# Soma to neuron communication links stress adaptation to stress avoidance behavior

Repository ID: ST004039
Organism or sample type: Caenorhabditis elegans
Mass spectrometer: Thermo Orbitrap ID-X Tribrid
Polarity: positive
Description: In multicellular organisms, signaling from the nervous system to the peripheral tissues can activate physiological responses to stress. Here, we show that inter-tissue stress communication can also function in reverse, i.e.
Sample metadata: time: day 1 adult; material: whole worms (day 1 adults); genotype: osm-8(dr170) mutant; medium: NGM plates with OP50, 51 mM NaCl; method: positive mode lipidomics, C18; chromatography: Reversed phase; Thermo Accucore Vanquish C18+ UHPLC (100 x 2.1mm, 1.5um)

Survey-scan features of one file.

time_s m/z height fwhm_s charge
723 742.538 3.0e6 11 1
723 844.582 9.4e5 11 1
728 734.570 1.5e6 11 1
737 746.569 7.1e6 11 1
739 716.522 3.4e6 9 1
742 772.585 8.7e7 11 1
742 830.638 3.5e6 11 1
743 794.567 4.7e6 12 1
749 754.538 1.2e6 9 1
754 766.538 9.4e6 9 1
755 711.566 1.6e6 9 1
762 822.600 1.2e7 9 1
762 742.538 1.0e6 9 1
772 730.538 2.0e6 11 1
772 810.601 1.4e6 9 1
777 754.538 9.3e5 9 1
783 704.522 3.7e6 9 1
783 820.582 1.2e6 11 1
784 798.600 2.0e7 11 1
784 824.616 9.0e5 20 1
786 730.538 4.9e6 11 1
786 782.567 9.3e5 14 1
787 760.584 1.7e7 12 1
789 844.653 1.7e6 9 1
789 794.590 1.7e6 9 1
790 786.600 3.8e7 11 1
790 808.582 2.2e6 12 1
798 742.538 1.1e6 9 1
812 810.601 1.2e6 9 1
816 760.585 3.1e6 11 1
816 768.554 1.4e6 9 1
819 812.616 2.9e6 9 1
819 788.607 1.2e6 21 -
826 824.616 1.3e7 11 1
826 846.598 9.4e5 11 1
827 750.543 3.8e6 9 1
829 756.553 1.4e6 9 1
833 718.538 5.5e6 14 1
833 748.585 1.7e6 11 1
835 744.554 6.3e6 9 1
